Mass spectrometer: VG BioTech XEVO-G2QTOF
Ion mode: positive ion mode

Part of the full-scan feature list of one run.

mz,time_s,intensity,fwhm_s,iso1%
346.135,83,7.0e2,2,-
525.193,84,7.3e2,1,-
393.983,84,7.5e2,2,-
580.127,84,6.3e2,1,-
147.076,84,5.8e2,5,-
437.973,85,7.8e2,2,-
265.111,86,2.2e3,5,-
348.150,86,8.0e2,2,-
580.121,86,7.7e2,3,56
444.171,86,1.5e3,5,-
102.055,86,1.3e3,7,-
773.151,86,6.8e2,4,-
393.980,86,6.9e2,1,-
247.101,86,1.5e3,6,-
348.146,86,1.1e3,3,-
497.083,86,6.7e2,2,41
772.135,87,6.8e2,1,-
162.076,87,1.2e3,8,-
772.147,87,7.1e2,3,-
167.082,87,7.8e2,4,-
426.009,88,9.2e2,3,-
401.189,88,1.2e3,1,-
484.229,88,8.5e2,4,-
382.016,88,7.4e2,1,-
401.193,88,1.2e3,7,-
230.989,88,6.0e2,1,-
382.020,88,9.9e2,5,13
291.952,89,5.7e2,3,-
201.955,89,7.3e2,5,-
230.991,89,7.5e2,1,-
111.007,90,2.0e3,6,-
147.029,90,1.4e3,4,-
230.989,90,8.6e2,3,-
438.978,90,9.7e2,3,15
175.023,91,9.3e2,5,-
263.956,91,7.4e2,4,-
335.941,91,6.1e2,3,-
244.081,91,6.6e2,3,-
335.946,92,6.1e2,0,-
437.968,93,7.5e2,1,-
664.106,94,6.1e2,1,-
302.067,94,7.8e2,2,-
246.100,96,1.1e3,1,-
188.091,96,2.1e3,10,-
130.049,97,9.2e2,13,-
256.129,97,6.7e2,5,13
146.128,98,7.5e2,5,-
157.014,98,6.0e2,1,-
141.958,99,7.1e2,10,-
146.126,99,7.6e2,1,-
158.961,103,9.8e2,3,-
424.148,104,8.1e2,1,-
332.135,104,1.6e3,3,18
424.142,104,7.7e2,2,-
246.097,105,7.6e2,3,-
262.091,105,6.8e2,2,-
426.168,105,6.8e2,1,-
183.086,106,7.8e2,2,-
424.149,106,7.0e2,1,34
426.155,106,8.9e2,1,-
101.023,106,8.8e2,5,-
264.108,106,7.0e2,3,-
183.084,106,1.1e3,3,-
563.246,106,1.4e3,2,-
123.044,107,7.8e2,2,-
426.161,107,1.4e3,2,-
564.248,107,6.8e2,2,-
147.044,107,1.0e3,4,-
241.155,107,7.2e2,2,-
188.057,107,7.1e2,4,-
166.057,107,6.8e2,2,-
563.259,108,5.6e2,1,-
307.089,108,6.7e2,1,-
464.219,108,6.7e2,1,41
142.050,109,1.1e3,6,-
93.070,109,1.0e3,2,-
464.210,109,8.5e2,2,-
561.232,109,8.1e2,3,20
166.072,109,5.9e2,1,-
241.157,109,5.6e2,1,-
188.053,109,5.7e2,2,-
146.165,109,6.6e2,3,-
307.084,109,9.4e2,2,-
241.154,109,5.9e2,3,-
123.070,109,9.3e2,4,-
408.155,109,6.6e2,1,-
308.196,110,1.0e3,2,-
563.247,110,1.2e3,2,27
249.123,111,1.0e3,3,-
408.149,111,5.9e2,1,-
206.103,112,1.2e3,5,-
136.061,112,9.8e2,2,-
133.105,112,2.2e3,3,12
181.049,112,7.9e2,3,-
307.080,113,5.7e2,2,-
269.151,114,7.9e2,3,-
116.071,114,1.0e3,5,-
619.222,114,5.8e2,1,-
284.100,115,1.3e3,3,15
308.089,115,7.9e2,3,-
